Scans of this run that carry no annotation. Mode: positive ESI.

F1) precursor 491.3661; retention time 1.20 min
[
491.3661 -- 999
474.3401 -- 576
473.3545 -- 20
473.3345 -- 23
362.2168 -- 136
361.2122 -- 136
360.2094 -- 38
280.2243 -- 20
279.2255 -- 32
278.2222 -- 37
277.2180 -- 17
273.1595 -- 15
235.1997 -- 11
234.1928 -- 36
166.0942 -- 18
165.0887 -- 16
134.0887 -- 17
133.0858 -- 14
122.0655 -- 16
121.0657 -- 14
90.0625 -- 13
89.0595 -- 15
]

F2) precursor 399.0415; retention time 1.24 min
[
383.2737 -- 999
271.1537 -- 342
209.1204 -- 43
199.0695 -- 127
]

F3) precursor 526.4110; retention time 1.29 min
[
526.4116 -- 999
524.6549 -- 14
508.2762 -- 20
466.2733 -- 13
427.3157 -- 12
385.2750 -- 597
354.3011 -- 11
223.1511 -- 9
201.1633 -- 9
145.0995 -- 11
133.0990 -- 16
131.0866 -- 18
121.1053 -- 7
119.0898 -- 15
107.0844 -- 8
100.1129 -- 133
91.0532 -- 13
83.0855 -- 18
81.0699 -- 7
]

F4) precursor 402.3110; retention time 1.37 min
[
402.3150 -- 999
385.2903 -- 842
385.2682 -- 69
273.1609 -- 639
272.1586 -- 361
271.1523 -- 135
209.1116 -- 11
185.1052 -- 42
167.1037 -- 45
167.0945 -- 15
165.0907 -- 79
147.0766 -- 19
134.0901 -- 27
123.0746 -- 26
123.0644 -- 17
122.0709 -- 60
121.0672 -- 105
89.0627 -- 29
57.0724 -- 18
]

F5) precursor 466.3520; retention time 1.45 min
[
466.3555 -- 999
457.3161 -- 12
177.1218 -- 30
100.1113 -- 284
83.0858 -- 15
]

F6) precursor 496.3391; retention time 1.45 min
[
496.3345 -- 999
487.8273 -- 30
487.3242 -- 148
478.3329 -- 73
431.2682 -- 28
273.2266 -- 44
184.0723 -- 340
121.0634 -- 30
100.1088 -- 47
86.0974 -- 6
73.0309 -- 23
57.0743 -- 15
]

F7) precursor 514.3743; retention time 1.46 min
[
514.3776 -- 999
497.3570 -- 131
414.7599 -- 214
383.2726 -- 12
359.2042 -- 301
303.2338 -- 21
271.1567 -- 137
209.1122 -- 17
177.1199 -- 59
165.0930 -- 61
147.0805 -- 7
133.0913 -- 61
121.0644 -- 29
119.0853 -- 13
89.0611 -- 6
89.0566 -- 27
88.1120 -- 143
55.0569 -- 13
]

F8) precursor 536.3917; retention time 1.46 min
[
536.3885 -- 999
519.3701 -- 277
518.3256 -- 85
436.7840 -- 96
436.7676 -- 173
428.2673 -- 165
415.0505 -- 76
415.0289 -- 19
395.2898 -- 19
395.2751 -- 149
394.0056 -- 74
221.1407 -- 28
177.1140 -- 56
133.0874 -- 92
89.0620 -- 53
]

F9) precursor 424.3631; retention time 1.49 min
[
424.3586 -- 875
407.3402 -- 296
239.1479 -- 999
177.1152 -- 73
133.0860 -- 63
89.0606 -- 69
]

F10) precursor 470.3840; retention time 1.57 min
[
470.3813 -- 965
453.3152 -- 999
370.7364 -- 867
362.2172 -- 847
315.1726 -- 919
227.1307 -- 113
177.1104 -- 250
165.0925 -- 145
133.0879 -- 380
89.0640 -- 106
88.1132 -- 692
]

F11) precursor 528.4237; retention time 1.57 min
[
528.4182 -- 999
511.3705 -- 459
511.3550 -- 200
387.2892 -- 236
359.2063 -- 96
293.1747 -- 162
251.1708 -- 20
161.0982 -- 16
133.0639 -- 58
102.1260 -- 147
88.1127 -- 287
]

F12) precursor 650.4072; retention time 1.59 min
[
650.3993 -- 999
633.4514 -- 561
633.4207 -- 132
632.4246 -- 208
632.3854 -- 185
632.3367 -- 34
605.4178 -- 33
589.4197 -- 49
577.3754 -- 217
532.3246 -- 62
509.3180 -- 136
307.2586 -- 35
305.2416 -- 117
262.2292 -- 43
261.2204 -- 108
184.0727 -- 372
178.1142 -- 67
177.1109 -- 153
135.0789 -- 54
134.0916 -- 58
133.0842 -- 46
89.0582 -- 47
]

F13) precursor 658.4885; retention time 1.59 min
[
658.4864 -- 999
599.2905 -- 246
499.3338 -- 18
475.2959 -- 165
457.2892 -- 34
184.0726 -- 58
100.1110 -- 23
88.1099 -- 15
]

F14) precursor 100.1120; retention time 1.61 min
[
100.1144 -- 961
83.0873 -- 748
58.0680 -- 39
55.0576 -- 999
53.0424 -- 37
]

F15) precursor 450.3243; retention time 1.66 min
[
441.8167 -- 666
441.8023 -- 999
413.7800 -- 516
319.2593 -- 113
133.0860 -- 219
99.1198 -- 252
89.0606 -- 120
57.0786 -- 144
57.0684 -- 239
]

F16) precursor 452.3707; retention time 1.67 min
[
452.3743 -- 999
450.8547 -- 86
443.8058 -- 76
100.1124 -- 280
89.0587 -- 8
83.0910 -- 25
]

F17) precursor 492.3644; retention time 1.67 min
[
492.3640 -- 999
483.8850 -- 167
475.3007 -- 166
475.2800 -- 80
431.1812 -- 118
419.2379 -- 117
392.7453 -- 715
384.2412 -- 74
384.2233 -- 37
281.1665 -- 64
133.0868 -- 131
]

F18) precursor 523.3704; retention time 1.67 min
[
523.3677 -- 999
514.8607 -- 215
505.3323 -- 38
486.8266 -- 29
458.8109 -- 21
458.7873 -- 18
430.7646 -- 79
397.2463 -- 7
333.2753 -- 6
289.2433 -- 34
259.2099 -- 22
209.1198 -- 15
201.0597 -- 19
185.0797 -- 18
177.1124 -- 18
165.0961 -- 26
135.0806 -- 16
133.0949 -- 8
133.0819 -- 19
91.0517 -- 10
89.0584 -- 14
85.1030 -- 12
]

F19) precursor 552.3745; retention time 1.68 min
[
552.3665 -- 999
515.8344 -- 79
459.7675 -- 56
411.3089 -- 89
333.2856 -- 48
277.2116 -- 29
184.0730 -- 59
133.0872 -- 40
]

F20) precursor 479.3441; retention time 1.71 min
[
479.3469 -- 999
470.8307 -- 237
443.2867 -- 53
442.8092 -- 53
414.7711 -- 167
386.7377 -- 240
333.2723 -- 58
221.1370 -- 19
177.1177 -- 8
165.0901 -- 47
133.0844 -- 54
121.0649 -- 38
89.0593 -- 27
57.0736 -- 35
]

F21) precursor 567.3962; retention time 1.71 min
[
567.3991 -- 999
558.8902 -- 168
558.8762 -- 25
530.8607 -- 8
507.2516 -- 56
502.8264 -- 59
474.8001 -- 95
333.2743 -- 51
309.1878 -- 6
233.1827 -- 22
221.1559 -- 21
209.1230 -- 26
203.1381 -- 5
165.0959 -- 9
165.0836 -- 14
147.0801 -- 9
133.0853 -- 12
121.0641 -- 41
89.0641 -- 18
]

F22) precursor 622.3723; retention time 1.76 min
[
622.3765 -- 999
605.4208 -- 270
605.3962 -- 30
605.3833 -- 31
604.4119 -- 97
604.3835 -- 25
493.2821 -- 31
492.3044 -- 14
322.2437 -- 44
279.2224 -- 33
278.2167 -- 29
277.2137 -- 25
265.1618 -- 12
234.1951 -- 34
191.1058 -- 14
184.0728 -- 354
177.1160 -- 23
148.0791 -- 15
133.0826 -- 72
124.9977 -- 38
121.0648 -- 18
89.0621 -- 19
]

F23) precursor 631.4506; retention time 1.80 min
[
631.4556 -- 999
614.4423 -- 60
572.3370 -- 26
572.3116 -- 13
524.8284 -- 152
448.3078 -- 23
397.2372 -- 21
313.2661 -- 10
271.1464 -- 9
265.1730 -- 18
184.0764 -- 22
89.0598 -- 47
]

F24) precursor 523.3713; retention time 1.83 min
[
523.3723 -- 999
514.8627 -- 144
486.8235 -- 182
459.3113 -- 30
458.7922 -- 125
430.7624 -- 105
429.2608 -- 18
422.2631 -- 38
365.2670 -- 32
333.2749 -- 47
233.1842 -- 30
221.1470 -- 21
184.0729 -- 30
177.1292 -- 17
177.1094 -- 21
165.0879 -- 27
133.0872 -- 63
131.0708 -- 24
113.1341 -- 24
89.0625 -- 37
71.0867 -- 17
57.0746 -- 41
]

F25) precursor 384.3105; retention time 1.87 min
[
384.3158 -- 999
375.2425 -- 72
367.2827 -- 151
311.2252 -- 329
305.2490 -- 39
288.9346 -- 76
283.1908 -- 135
255.1584 -- 164
255.1315 -- 76
255.1188 -- 112
227.1285 -- 801
209.1145 -- 54
193.1228 -- 51
184.0744 -- 30
165.0900 -- 196
147.0842 -- 72
133.0847 -- 91
121.0649 -- 193
93.0715 -- 21
89.0605 -- 38
85.1040 -- 48
71.0839 -- 37
]

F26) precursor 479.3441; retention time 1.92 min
[
479.3445 -- 999
470.8344 -- 169
442.8008 -- 302
414.7721 -- 31
386.7374 -- 193
233.2006 -- 20
221.1492 -- 33
221.1377 -- 20
209.1120 -- 57
191.1115 -- 24
177.1173 -- 18
165.0924 -- 84
147.0772 -- 5
133.0850 -- 77
131.0724 -- 20
121.0687 -- 57
113.1281 -- 14
89.0623 -- 71
57.0725 -- 79
]

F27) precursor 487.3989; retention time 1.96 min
[
470.3559 -- 999
469.3482 -- 27
372.2528 -- 51
358.2343 -- 292
357.2307 -- 140
316.1829 -- 199
315.1817 -- 206
276.2426 -- 68
276.2263 -- 27
228.1404 -- 25
210.1176 -- 35
166.0917 -- 60
165.0918 -- 50
164.1174 -- 24
161.0904 -- 36
135.0776 -- 24
134.0900 -- 30
133.0890 -- 64
122.0667 -- 32
121.0652 -- 70
119.0475 -- 32
89.0617 -- 53
]

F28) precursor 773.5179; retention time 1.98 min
[
773.5194 -- 999
765.5117 -- 22
765.4824 -- 18
765.0081 -- 102
752.5184 -- 7
712.4908 -- 10
708.5255 -- 10
690.4531 -- 7
658.9375 -- 19
653.4257 -- 19
647.4307 -- 35
520.3286 -- 8
433.3012 -- 8
388.2578 -- 7
345.2438 -- 14
283.1320 -- 11
221.1438 -- 9
184.0754 -- 9
177.1143 -- 12
133.0843 -- 37
131.0742 -- 10
89.0586 -- 15
]

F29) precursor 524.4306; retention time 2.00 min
[
524.4284 -- 999
383.3097 -- 68
261.1863 -- 56
100.1112 -- 127
83.0906 -- 32
]

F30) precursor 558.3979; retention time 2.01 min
[
558.4001 -- 999
541.3687 -- 166
523.3624 -- 77
485.3087 -- 70
429.2505 -- 110
411.2375 -- 24
373.1844 -- 83
355.1837 -- 15
335.2339 -- 18
291.1850 -- 11
289.2497 -- 39
283.1740 -- 16
235.1217 -- 15
209.1164 -- 12
191.0931 -- 13
165.0934 -- 24
147.0665 -- 13
133.0862 -- 21
121.0636 -- 13
103.0404 -- 16
89.0577 -- 21
87.0455 -- 12
]

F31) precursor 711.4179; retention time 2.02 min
[
711.4161 -- 999
693.4644 -- 6
693.4164 -- 307
693.3901 -- 99
650.3765 -- 13
650.3564 -- 33
570.3884 -- 62
552.3937 -- 180
384.1065 -- 13
341.3071 -- 30
341.2981 -- 24
212.0915 -- 273
184.0731 -- 34
]

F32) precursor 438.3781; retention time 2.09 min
[
438.3755 -- 999
421.3553 -- 243
421.3380 -- 47
421.3284 -- 32
378.2055 -- 15
239.1482 -- 714
184.0863 -- 31
177.1037 -- 61
133.0873 -- 144
100.1164 -- 31
89.0612 -- 57
]

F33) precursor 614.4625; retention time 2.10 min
[
614.4628 -- 999
597.4513 -- 15
555.2887 -- 9
532.3489 -- 13
485.3103 -- 126
373.1868 -- 174
327.1881 -- 22
315.1835 -- 15
309.1689 -- 9
277.2206 -- 13
245.1929 -- 10
241.1437 -- 34
235.1168 -- 8
233.1948 -- 10
221.1166 -- 16
191.0975 -- 16
179.1079 -- 13
177.1113 -- 8
177.0935 -- 11
165.0912 -- 9
131.0707 -- 12
121.0650 -- 14
]

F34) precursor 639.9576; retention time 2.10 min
[
639.9514 -- 999
638.4575 -- 21
637.3970 -- 11
635.3657 -- 150
631.4432 -- 158
630.9402 -- 48
608.4033 -- 63
608.3679 -- 21
604.3644 -- 78
463.3430 -- 82
376.2085 -- 33
372.2304 -- 16
346.3219 -- 16
344.2291 -- 16
283.1659 -- 14
265.1755 -- 28
259.2073 -- 41
221.1397 -- 51
177.1120 -- 93
133.0849 -- 117
89.0614 -- 67
57.0712 -- 31
]

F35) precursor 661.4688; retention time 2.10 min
[
652.9702 -- 95
644.3560 -- 237
560.3816 -- 88
503.3123 -- 84
448.2544 -- 92
333.2928 -- 91
185.0756 -- 439
184.0746 -- 999
177.1190 -- 75
175.1062 -- 49
133.0896 -- 194
89.0607 -- 70
86.1007 -- 116
]

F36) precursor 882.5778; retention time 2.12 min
[
882.5788 -- 999
874.0724 -- 17
864.5068 -- 13
864.4745 -- 9
847.5488 -- 8
846.4582 -- 17
823.4547 -- 10
823.4286 -- 10
823.4080 -- 10
822.4829 -- 19
741.4502 -- 14
699.4485 -- 24
660.4119 -- 7
608.3609 -- 7
407.3062 -- 13
303.2292 -- 9
277.2138 -- 10
259.2111 -- 14
184.0728 -- 24
177.1128 -- 8
175.0952 -- 9
133.0859 -- 21
]

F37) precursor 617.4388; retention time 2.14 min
[
617.4474 -- 999
608.9244 -- 165
608.3854 -- 33
591.3494 -- 43
564.3667 -- 84
557.4399 -- 63
547.3347 -- 28
532.3249 -- 20
521.3331 -- 20
503.3023 -- 43
473.2707 -- 45
459.2729 -- 25
327.2084 -- 32
265.1635 -- 31
259.2014 -- 24
221.1414 -- 26
199.1217 -- 38
184.0724 -- 24
177.1118 -- 55
133.0866 -- 51
89.0652 -- 23
57.0804 -- 28
]

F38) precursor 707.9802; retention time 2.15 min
[
707.9847 -- 999
699.4672 -- 210
691.4617 -- 404
690.4671 -- 51
649.4683 -- 33
642.8882 -- 33
640.4463 -- 33
609.3882 -- 32
566.3846 -- 47
521.3292 -- 30
371.2327 -- 28
277.2154 -- 37
265.1707 -- 53
255.1586 -- 47
233.1933 -- 32
221.1403 -- 58
177.1111 -- 72
175.0953 -- 28
133.0844 -- 95
131.0715 -- 41
89.0615 -- 83
87.0461 -- 36
]

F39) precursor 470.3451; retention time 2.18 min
[
470.3488 -- 999
435.3090 -- 280
397.2666 -- 54
379.2520 -- 224
341.1953 -- 72
323.1910 -- 256
285.1592 -- 57
285.1394 -- 85
285.1290 -- 45
271.1496 -- 22
267.1259 -- 333
227.1290 -- 51
223.0919 -- 30
209.1225 -- 19
209.1103 -- 19
183.1008 -- 27
151.0720 -- 12
]

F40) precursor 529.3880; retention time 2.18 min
[
529.3934 -- 999
520.8707 -- 672
520.3371 -- 183
415.2387 -- 55
371.2415 -- 155
133.0805 -- 62
89.0604 -- 139
]

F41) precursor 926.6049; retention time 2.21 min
[
926.6031 -- 999
923.6351 -- 9
918.1104 -- 8
918.0728 -- 20
908.5415 -- 16
908.4885 -- 17
890.5096 -- 35
872.4761 -- 10
868.5408 -- 8
867.4625 -- 18
766.3934 -- 12
742.4517 -- 9
670.3985 -- 6
663.4000 -- 22
634.4125 -- 6
476.3107 -- 6
321.2442 -- 12
277.2142 -- 8
184.0728 -- 21
177.1107 -- 6
147.0774 -- 6
133.0886 -- 10
]

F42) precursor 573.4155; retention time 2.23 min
[
573.4200 -- 999
564.9018 -- 175
564.3715 -- 34
564.3494 -- 59
556.3843 -- 25
547.3342 -- 42
528.3939 -- 49
520.3251 -- 41
503.3266 -- 36
459.2747 -- 38
453.1800 -- 274
432.2821 -- 45
415.2635 -- 33
353.2301 -- 20
297.1844 -- 18
239.1529 -- 22
221.1326 -- 85
177.1112 -- 48
133.0850 -- 41
131.0817 -- 16
121.0688 -- 35
89.0620 -- 37
]

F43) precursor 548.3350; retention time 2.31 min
[
548.3344 -- 999
531.4175 -- 94
531.3963 -- 94
530.4061 -- 78
474.3406 -- 74
473.3375 -- 59
419.2719 -- 14
418.2756 -- 97
417.2903 -- 97
417.2753 -- 62
390.2694 -- 94
363.2220 -- 39
362.2097 -- 103
361.2012 -- 39
341.3048 -- 413
282.0698 -- 137
178.1132 -- 18
166.0943 -- 18
165.0900 -- 44
124.0753 -- 23
110.0611 -- 36
89.0614 -- 19
]

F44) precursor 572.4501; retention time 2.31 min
[
572.4456 -- 999
555.3831 -- 9
537.3687 -- 12
527.3983 -- 102
516.3475 -- 9
471.3331 -- 16
431.3293 -- 11
415.2811 -- 8
415.2657 -- 56
404.2256 -- 12
377.3051 -- 8
359.2065 -- 78
334.2811 -- 7
333.2800 -- 46
315.1919 -- 14
289.2614 -- 26
221.1504 -- 21
209.1178 -- 10
177.1073 -- 11
133.0858 -- 12
121.0661 -- 20
89.0579 -- 11
]

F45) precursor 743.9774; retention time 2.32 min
[
743.9779 -- 999
726.4440 -- 257
708.4998 -- 170
303.2005 -- 55
247.2142 -- 150
133.0901 -- 73
87.0533 -- 134
]

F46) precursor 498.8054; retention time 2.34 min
[
427.3040 -- 408
371.2314 -- 633
333.2795 -- 240
285.1783 -- 999
284.1888 -- 111
60.0827 -- 51
]

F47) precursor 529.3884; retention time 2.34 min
[
520.8795 -- 508
503.2947 -- 999
476.3041 -- 324
372.2466 -- 715
371.2286 -- 191
359.2205 -- 187
272.1569 -- 163
265.1665 -- 322
253.1357 -- 157
177.1104 -- 395
133.0850 -- 733
89.0598 -- 373
88.1149 -- 186
57.0669 -- 37
]

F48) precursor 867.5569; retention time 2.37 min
[
867.5513 -- 999
859.0750 -- 16
859.0399 -- 32
850.6216 -- 32
850.5886 -- 40
849.5331 -- 5
849.4744 -- 10
849.4467 -- 16
832.4651 -- 16
808.4554 -- 16
806.5704 -- 16
409.3109 -- 7
277.2181 -- 14
275.2414 -- 6
233.1919 -- 8
205.0785 -- 5
191.1037 -- 5
184.0739 -- 20
177.1060 -- 7
133.0884 -- 15
121.0643 -- 6
103.0410 -- 11
]

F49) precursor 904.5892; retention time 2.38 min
[
904.5832 -- 999
898.5792 -- 13
896.0887 -- 42
886.5356 -- 55
886.4797 -- 25
854.5325 -- 17
845.3894 -- 8
840.4802 -- 16
832.4712 -- 8
826.4592 -- 16
810.5168 -- 42
786.5121 -- 8
774.4307 -- 8
740.4574 -- 31
727.4700 -- 46
721.4336 -- 15
504.3465 -- 13
464.3049 -- 9
345.7491 -- 10
185.0800 -- 12
184.0721 -- 52
177.1107 -- 15
]

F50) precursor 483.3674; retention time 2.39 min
[
483.3636 -- 999
465.3194 -- 110
427.3057 -- 334
371.2441 -- 359
342.3215 -- 44
342.3042 -- 182
315.1827 -- 347
311.3090 -- 104
289.2554 -- 40
277.2186 -- 46
209.1106 -- 51
165.0929 -- 50
133.0862 -- 63
121.0666 -- 101
89.0630 -- 7
88.1138 -- 15
57.0724 -- 18
]

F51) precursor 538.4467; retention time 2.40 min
[
538.4471 -- 999
529.8568 -- 5
478.2997 -- 11
100.1133 -- 149
83.0866 -- 19
55.0616 -- 8
]

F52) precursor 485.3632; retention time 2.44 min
[
485.3673 -- 999
476.8444 -- 236
327.1957 -- 130
177.1136 -- 144
177.1056 -- 48
133.0853 -- 208
121.0635 -- 79
89.0601 -- 102
]

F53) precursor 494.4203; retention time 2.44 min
[
494.4223 -- 999
100.1129 -- 207
83.0802 -- 12
55.0549 -- 7
]

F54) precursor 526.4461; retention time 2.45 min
[
526.4450 -- 999
524.7754 -- 5
509.3609 -- 5
406.1916 -- 7
341.3112 -- 13
199.0914 -- 13
198.0885 -- 15
185.0762 -- 8
184.0735 -- 9
133.0805 -- 7
100.1134 -- 23
88.1133 -- 416
88.0779 -- 18
70.0698 -- 6
]

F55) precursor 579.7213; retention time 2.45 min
[
579.7252 -- 999
562.3876 -- 751
450.2618 -- 128
236.1985 -- 62
233.1866 -- 123
210.1198 -- 58
133.0931 -- 70
100.1147 -- 101
89.0575 -- 57
57.0726 -- 198
]

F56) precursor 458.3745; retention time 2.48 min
[
458.3740 -- 999
441.3515 -- 342
385.2867 -- 328
384.2805 -- 111
329.2466 -- 16
329.2220 -- 162
328.2225 -- 142
327.2138 -- 25
273.1603 -- 313
272.1586 -- 225
271.1541 -- 132
228.1297 -- 22
211.1273 -- 20
210.1182 -- 33
183.1062 -- 22
166.0949 -- 56
165.0895 -- 30
133.0857 -- 35
123.0671 -- 15
122.0720 -- 28
121.0673 -- 40
89.0641 -- 18
]

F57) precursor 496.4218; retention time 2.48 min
[
496.4282 -- 999
479.3937 -- 245
283.1777 -- 469
177.1123 -- 56
133.0863 -- 69
102.1297 -- 19
101.1131 -- 10
100.1167 -- 13
89.0597 -- 47
84.0866 -- 6
]

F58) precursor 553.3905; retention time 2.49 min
[
553.3954 -- 640
544.8774 -- 999
536.3484 -- 122
532.3696 -- 182
493.2803 -- 175
345.2452 -- 98
239.1248 -- 81
221.1290 -- 117
177.1094 -- 135
133.0998 -- 61
89.0572 -- 143
]

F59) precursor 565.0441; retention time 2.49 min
[
565.0520 -- 999
177.1208 -- 336
133.0925 -- 776
89.0620 -- 317
57.0754 -- 64
]

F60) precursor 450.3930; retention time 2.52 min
[
450.3963 -- 999
142.0642 -- 68
100.1138 -- 283
]

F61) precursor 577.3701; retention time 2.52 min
[
577.3758 -- 999
560.4375 -- 23
560.3829 -- 403
559.3864 -- 53
521.3181 -- 15
448.2615 -- 61
447.2725 -- 20
403.2215 -- 19
278.2291 -- 32
278.2159 -- 29
234.1928 -- 15
233.1944 -- 68
221.1386 -- 33
209.1204 -- 18
177.1125 -- 53
167.1072 -- 16
166.0989 -- 12
165.0944 -- 12
163.1110 -- 12
147.0792 -- 19
133.0879 -- 47
121.0624 -- 23
]

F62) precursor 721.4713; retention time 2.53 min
[
721.4791 -- 999
712.9650 -- 46
661.2899 -- 237
591.3898 -- 14
221.1512 -- 34
209.1137 -- 49
177.1068 -- 15
175.0911 -- 23
147.0788 -- 7
133.0847 -- 52
131.0666 -- 7
89.0567 -- 21
]

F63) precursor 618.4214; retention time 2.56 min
[
618.4255 -- 999
601.3361 -- 46
600.3763 -- 46
600.3528 -- 23
592.3994 -- 17
477.3553 -- 527
453.8039 -- 30
427.3016 -- 58
415.2636 -- 48
409.7775 -- 76
379.2410 -- 27
341.3048 -- 34
337.1611 -- 34
335.2073 -- 17
326.2047 -- 25
299.2032 -- 24
277.2320 -- 23
277.2039 -- 23
247.2008 -- 62
133.0827 -- 54
89.0580 -- 22
57.0744 -- 44
]

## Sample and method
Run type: pooled QC
Method: positive mode
Dataset: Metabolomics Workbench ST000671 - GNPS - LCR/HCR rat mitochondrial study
